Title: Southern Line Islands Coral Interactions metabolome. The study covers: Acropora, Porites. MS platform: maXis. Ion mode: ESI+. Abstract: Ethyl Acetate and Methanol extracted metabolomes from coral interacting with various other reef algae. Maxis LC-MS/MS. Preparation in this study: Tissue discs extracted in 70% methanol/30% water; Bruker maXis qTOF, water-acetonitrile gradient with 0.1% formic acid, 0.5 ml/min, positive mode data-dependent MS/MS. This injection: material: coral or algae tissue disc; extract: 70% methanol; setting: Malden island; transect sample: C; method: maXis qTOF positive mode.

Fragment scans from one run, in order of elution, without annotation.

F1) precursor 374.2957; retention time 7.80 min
strong (>30%): 105.070 119.084 122.103 135.118 137.098 144.079 150.092 160.102 165.053 166.086 175.153 185.138 194.080 197.148 201.057 215.115 229.024 248.783 249.069 254.946 259.148 262.111 278.128 287.234 305.130 305.208 317.184 317.207

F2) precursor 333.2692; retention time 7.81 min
strong (>30%): 115.072 123.042 131.002 141.037 149.099 152.152 163.032 168.043 169.111 177.047 201.122 212.067 217.040 218.892 223.061 224.132 270.193 285.171 287.112 311.190 320.662 331.205
medium (5-30%): 109.101 185.043 217.921 253.080 287.210 328.230

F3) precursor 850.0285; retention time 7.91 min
strong (>30%): 808.002
medium (5-30%): 109.101 123.042 164.987 174.942 203.058 215.127 216.914 308.207 335.146 337.175 381.233 445.314 487.401 496.353 535.221 547.725 567.839 582.416 604.761 622.738 636.769 694.001 746.180 809.001 809.996 847.398 847.462

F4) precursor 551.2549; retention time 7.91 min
strong (>30%): 521.252 549.249 551.262
medium (5-30%): 119.953 127.077 158.966 164.083 178.988 180.178 203.106 220.961 263.190 275.922 278.092 286.149 290.267 294.191 296.136 307.149 349.204 386.975 405.288 442.484 473.389 478.225 483.174 493.240 522.248

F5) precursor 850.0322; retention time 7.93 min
strong (>30%): 807.999
medium (5-30%): 117.088 146.999 191.028 299.079 319.156 323.112 354.399 361.248 365.215 366.038 407.234 472.844 491.496 493.316 537.290 541.034 553.269 593.231 635.343 637.211 654.439 692.571 738.593 781.366 809.007 809.992 847.497

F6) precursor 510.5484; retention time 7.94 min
strong (>30%): 70.057 123.081 147.144 168.976 219.175 221.115 249.125 253.111 258.287 264.206 265.256 270.278 309.165 310.185 333.276 353.108 358.849 376.870 414.350 433.383 467.165 473.333 487.269 492.544 495.276 507.312 508.326 508.411

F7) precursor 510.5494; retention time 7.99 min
strong (>30%): 97.066 101.060 135.053 159.081 178.126 186.919 197.081 215.092 229.196 254.281 256.897 268.295 281.174 305.241 319.202 319.672 324.178 333.149 337.237 339.228 367.196 385.286 401.199 431.065 493.581 507.294 507.330 508.348

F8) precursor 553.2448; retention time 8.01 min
strong (>30%): 53.011 117.966 122.079 139.078 192.078 235.168 255.152 263.066 277.143 281.137 291.112 309.134 311.167 321.250 337.170 351.195 395.484 422.263 424.922 478.225 479.244 522.278 533.254 533.304 534.259 550.251 551.355 551.363

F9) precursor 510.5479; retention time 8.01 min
strong (>30%): 74.911 115.070 123.042 165.163 167.069 193.086 193.127 201.125 211.091 213.056 216.097 223.081 237.116 239.131 282.320 301.144 317.675 342.204 343.262 349.217 357.072 374.301 385.122 444.084 463.262 492.547 507.332 508.600

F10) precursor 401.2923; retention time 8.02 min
strong (>30%): 106.077 132.984 138.138 141.089 157.087 195.091 206.927 207.131 218.954 273.037 277.199 278.118 278.869 279.188 279.321 280.197 290.112 296.297 319.145 319.245 325.262 331.215 341.130 343.199 344.199 358.163 365.143 399.216

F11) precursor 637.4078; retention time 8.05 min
strong (>30%): 113.057 137.057 139.085 139.139 167.108 191.061 231.068 247.144 287.305 293.089 299.051 325.290 344.197 351.930 367.200 399.286 417.317 421.329 447.948 454.200 473.233 493.554 525.307 582.268 620.396 634.375 635.391 635.468

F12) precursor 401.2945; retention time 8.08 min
strong (>30%): 96.131 99.079 109.105 110.103 121.087 121.104 135.077 161.129 181.224 193.070 194.874 198.885 213.106 239.054 241.058 266.155 269.147 277.210 286.351 303.194 306.832 337.205 343.192 344.233 345.216 346.182 347.149 399.288

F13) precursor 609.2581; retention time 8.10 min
strong (>30%): 108.052 123.121 132.984 150.094 165.919 221.106 248.209 261.158 281.127 291.235 293.178 331.219 334.105 336.277 359.215 365.227 370.169 393.230 410.018 429.237 506.385 518.243 531.328 532.241 545.425 559.234 591.264 607.405

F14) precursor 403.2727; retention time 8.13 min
strong (>30%): 107.090 123.095 130.999 171.031 189.168 198.102 205.153 231.086 231.165 238.199 241.111 249.113 277.147 281.181 287.146 293.177 317.263 331.201 337.205 337.263 338.207 338.232 339.229 343.258 347.255 355.207 371.254 387.214

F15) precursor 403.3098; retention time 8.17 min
strong (>30%): 121.106 135.004 138.932 167.068 202.106 220.970 245.158 251.197 273.122 283.268 291.232 361.172 400.399 401.301
medium (5-30%): 109.070 140.018 210.124 219.107 262.949 279.205 286.934 304.212 319.190 337.209 355.216 357.301 369.213 385.271

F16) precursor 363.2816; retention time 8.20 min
strong (>30%): 179.142 180.144 307.227 361.216
medium (5-30%): 71.918 105.073 107.086 119.089 123.082 125.091 133.104 135.116 137.132 138.077 139.073 139.122 164.114 174.990 177.158 192.059 201.057 219.157 253.080 283.884 289.170 303.161 304.674 331.266

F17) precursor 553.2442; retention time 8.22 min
strong (>30%): 115.964 118.958 133.966 134.026 164.068 186.954 195.106 204.071 208.862 211.166 234.113 251.086 273.132 282.280 356.072 362.959 400.163 402.137 420.453 428.857 433.362 435.453 468.353 497.382 502.313 522.273 550.388 551.361

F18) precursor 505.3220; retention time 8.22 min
strong (>30%): 123.044 179.097 191.075 191.177 193.089 225.083 234.155 235.124 249.141 253.105 255.085 263.117 282.909 293.194 319.216 329.251 368.884 373.304 380.725 389.230 389.264 399.316 479.284 502.362 502.393 503.336 503.378 503.415

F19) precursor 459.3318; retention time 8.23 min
strong (>30%): 119.082 127.075 128.953 169.054 186.052 188.115 205.116 213.149 233.221 247.103 263.098 274.189 276.945 282.126 297.158 311.300 333.250 345.212 359.075 363.217 365.451 372.225 387.257 394.696 397.184 401.308 423.237 443.296

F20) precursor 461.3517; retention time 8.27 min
strong (>30%): 129.036 139.938 149.057 166.070 174.995 177.092 177.169 204.091 205.085 259.155 275.238 278.866 314.141 319.224 321.204 333.167 347.190 349.158 349.268 371.185 371.327 393.167 401.304 416.338 419.291 459.332 459.424 461.357

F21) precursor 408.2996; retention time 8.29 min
strong (>30%): 250.177
medium (5-30%): 94.039 104.989 111.041 115.932 123.117 137.083 150.091 151.150 152.098 153.091 164.104 164.951 167.072 173.081 192.137 204.979 206.153 207.148 221.172 235.201 236.165 248.161 266.174 321.293 323.219 349.193 369.271

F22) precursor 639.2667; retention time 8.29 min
strong (>30%): 552.267 553.273
medium (5-30%): 192.136 242.082 255.095 340.201 351.262 371.127 380.332 395.281 429.303 436.226 480.295 505.283 507.066 535.267 552.096 553.339 561.360 579.261 580.263 581.250 582.249 607.244 621.259 621.393 636.413 637.444

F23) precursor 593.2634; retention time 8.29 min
strong (>30%): 97.072 133.101 137.020 151.110 181.122 195.135 221.150 235.116 237.085 252.122 305.164 309.204 319.191 324.193 325.215 460.371 468.422 493.346 533.250 534.256 551.365 555.321 562.865 590.376 590.456 591.254 591.355 591.422

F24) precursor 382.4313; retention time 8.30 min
strong (>30%): 99.081 110.072 110.110 111.080 119.086 127.113 129.129 137.062 137.097 139.075 139.108 139.157 164.918 169.020 175.037 194.091 205.096 223.090 235.103 237.217 247.203 249.144 266.976 289.685 294.208 314.215 324.315 369.216

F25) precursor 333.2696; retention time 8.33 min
strong (>30%): 91.056 107.083 109.097 135.012 135.102 143.096 145.103 149.135 155.959 157.014 174.096 187.052 190.163 193.125 213.164 222.122 223.105 227.052 237.076 237.097 247.122 251.127 281.214 290.105 291.187 301.141 325.053 331.211

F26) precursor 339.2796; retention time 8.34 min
strong (>30%): 96.092 109.108 113.070 121.106 123.042 126.004 137.092 148.126 151.147 153.104 154.019 159.117 184.116 185.132 211.103 227.092 271.136 295.192 296.328 298.195 310.363 313.201 316.208 317.192 331.228 332.176 332.216 333.236

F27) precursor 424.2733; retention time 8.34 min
strong (>30%): 119.084 123.112 141.094 145.101 162.951 163.989 165.048 166.175 175.150 199.112 220.937 286.320 287.153 293.133 295.194 313.205 319.146 325.161 331.216 333.220 345.167 364.204 364.231 365.219 366.216 385.173 421.196 421.236

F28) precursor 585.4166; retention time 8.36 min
strong (>30%): 77.993 95.086 109.105 121.098 135.117 138.103 141.127 145.102 145.128 157.099 159.079 171.117 173.140 185.086 189.129 194.174 197.133 199.154 211.149 223.156 225.146 228.149 235.134 241.188 278.168 293.188 347.245 583.390

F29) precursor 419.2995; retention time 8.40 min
strong (>30%): 94.074 121.102 122.032 123.117 133.074 143.077 151.074 165.082 184.118 193.083 205.119 233.097 248.087 264.155 288.176 289.133 293.051 293.225 313.202 321.232 329.139 334.205 335.806 341.207 361.096 416.285 417.338 417.411

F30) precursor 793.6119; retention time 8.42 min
strong (>30%): 221.173 222.182 236.160 250.178 266.171
medium (5-30%): 129.057 152.071 184.073 185.087 191.138 192.140 206.149 216.914 238.138 242.925 248.027 251.187 362.308 391.361 405.189 405.314 405.341 406.293 407.296 408.301 409.315 682.872 693.063

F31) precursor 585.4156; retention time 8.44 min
strong (>30%): 119.086 121.101 133.099 147.082 157.099 161.096 171.113 175.146 187.146 191.146 201.129 239.141 263.169 279.175 327.229 347.267 583.203 583.464
medium (5-30%): 109.062 135.078 159.120 169.103 173.094 209.129 239.180 265.282 326.192 326.228

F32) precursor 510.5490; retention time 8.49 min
strong (>30%): 100.110 109.099 113.057 123.044 124.089 181.119 202.123 208.057 209.121 218.750 239.171 249.135 254.152 254.283 258.276 282.313 286.311 321.243 331.270 399.189 407.234 447.291 450.153 459.343 492.545 507.312 508.332 508.539

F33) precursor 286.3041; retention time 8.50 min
strong (>30%): 97.062 98.106 100.075 102.092 105.068 117.036 117.073 121.102 123.114 130.123 137.017 141.068 149.048 150.106 168.096 172.169 177.087 186.187 191.177 192.045 197.134 203.089 224.162 233.063 239.171 256.266 284.236 284.293

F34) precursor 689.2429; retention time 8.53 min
strong (>30%): 113.021 127.110 131.088 157.015 190.863 198.136 217.131 221.173 249.892 250.176 266.169 303.163 304.115 315.172 323.144 347.174 392.208 402.256 421.250 427.856 441.304 520.832 573.335 602.230 657.229 686.426
medium (5-30%): 163.113 184.070

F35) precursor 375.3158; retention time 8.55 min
strong (>30%): 109.047 109.064 110.103 112.987 113.138 127.031 131.088 134.095 135.086 144.996 151.010 211.004 211.053 217.093 221.026 221.118 235.126 237.107 247.166 250.113 265.142 270.065 270.147 289.197 289.258 300.164 318.214 373.229

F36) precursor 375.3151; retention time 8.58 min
strong (>30%): 105.066 115.019 136.994 139.056 147.071 151.145 154.137 161.088 162.979 165.074 172.105 178.100 185.051 187.096 191.070 213.120 235.039 236.054 237.033 277.144 287.122 317.175 339.216 357.192 359.144 371.166 373.166 373.218

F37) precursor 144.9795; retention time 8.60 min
strong (>30%): 103.951 105.958 107.073 121.967 123.966 126.971 132.070 133.957

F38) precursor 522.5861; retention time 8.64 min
strong (>30%): 109.099 123.075 123.090 123.114 125.937 132.991 133.101 162.902 167.105 191.070 192.180 197.078 211.091 218.121 249.112 265.103 270.323 275.155 279.158 282.142 285.217 297.130 327.229 331.309 341.134 417.984 519.216 520.314

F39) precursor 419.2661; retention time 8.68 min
strong (>30%): 109.099 121.065 123.081 123.119 137.062 149.023 151.145 170.223 172.108 206.155 207.108 223.093 236.957 247.166 250.116 275.169 284.300 301.196 303.089 309.214 313.217 357.162 363.193 364.227 375.199 401.279 417.262 417.344

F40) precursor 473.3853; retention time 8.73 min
strong (>30%): 219.124 223.129 247.207 259.213 403.189 429.357 438.215 455.278 470.207 473.392
medium (5-30%): 116.055 129.052 133.108 149.096 201.057 203.103 209.078 231.204 234.195 307.139 347.242 366.000 371.327 382.163 401.307 405.124 456.242 471.293

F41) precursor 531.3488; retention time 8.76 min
strong (>30%): 109.111 222.915 263.128 319.227 334.199 457.404 529.328 529.411
medium (5-30%): 81.044 104.063 168.012 206.152 211.065 212.133 213.109 221.150 225.107 281.121 292.163 294.877 391.192 403.247 407.366 413.204 444.034 459.385 473.388 475.175

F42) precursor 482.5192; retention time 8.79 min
strong (>30%): 123.115 135.005 139.045 179.036 240.270 254.285 256.264 258.277 277.909 282.312 283.312 286.310 347.176 365.196 365.885 449.216 464.518 465.523 479.269 480.265
medium (5-30%): 125.061 175.150 212.235 251.127 253.106 255.162 255.291 418.292

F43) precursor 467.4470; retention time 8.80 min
strong (>30%): 242.287 406.440 407.448 433.418 449.446 450.438
medium (5-30%): 109.101 110.103 124.110 125.094 129.066 129.091 163.149 181.130 181.165 183.185 203.177 209.146 225.199 280.298 351.311 378.212 385.173 422.435 429.358 448.268 465.276 467.447

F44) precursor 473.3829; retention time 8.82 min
strong (>30%): 109.103 135.000 135.053 145.017 153.168 167.100 187.000 204.097 223.093 247.148 256.266 277.110 303.123 305.094 321.207 336.036 355.197 359.207 361.167 362.243 387.226 406.298 415.358 429.340 432.269 459.274 471.324 471.373

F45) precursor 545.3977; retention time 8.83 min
strong (>30%): 78.018 117.090 133.090 193.944 195.099 203.103 223.126 231.119 236.164 251.118 265.061 271.037 272.958 277.153 297.237 377.245 377.299 407.149 416.367 429.265 441.283 445.268 451.996 459.308 481.238 498.492 499.417 543.437

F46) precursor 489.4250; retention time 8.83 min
strong (>30%): 131.091 205.085 206.149 219.139 221.165 236.819 249.106 249.197 250.144 251.134 273.985 300.902 332.201 345.271 363.062 373.162 373.189 376.206 377.203 390.802 401.351 416.321 429.336 433.358 438.190 486.509 487.376 487.506

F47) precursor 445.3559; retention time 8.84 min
strong (>30%): 445.362
medium (5-30%): 123.121 128.948 133.971 137.131 147.067 149.128 151.113 158.971 167.028 206.092 237.143 237.164 243.956 245.123 312.161 329.200 333.272 335.299 345.204 371.242 375.195 375.260 375.318 378.262 379.347 443.346 443.799

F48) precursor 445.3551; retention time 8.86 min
strong (>30%): 443.348
medium (5-30%): 109.062 111.047 123.055 139.108 143.044 151.044 172.992 177.052 177.132 188.993 197.114 229.103 247.150 259.902 260.152 332.085 333.279 343.186 343.258 351.076 359.181 375.176 387.234 391.223 399.242 401.295 443.386

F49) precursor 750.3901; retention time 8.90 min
strong (>30%): 709.376 710.385 711.377
medium (5-30%): 200.956 206.135 226.962 231.141 248.102 249.163 287.116 305.129 315.179 352.180 389.265 392.240 417.182 422.255 431.140 433.171 477.233 481.273 496.255 710.464 712.376 746.858 747.540 747.768 748.620

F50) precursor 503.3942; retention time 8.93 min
strong (>30%): 83.029 106.072 132.980 177.086 183.101 193.081 221.115 279.185 296.304 337.237 345.175 361.284 385.208 415.387 483.182 485.398 501.311 501.389
medium (5-30%): 153.054 187.147 279.145 301.362 303.120 319.182 330.191 445.342 456.250 493.258

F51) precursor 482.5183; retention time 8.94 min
strong (>30%): 230.250 254.284 464.515
medium (5-30%): 123.120 127.079 142.937 151.828 181.047 181.162 203.106 226.253 227.254 240.269 242.253 250.248 255.287 256.293 258.278 259.280 281.251 282.313 287.102 297.086 310.349 369.917 413.767 465.522 480.519
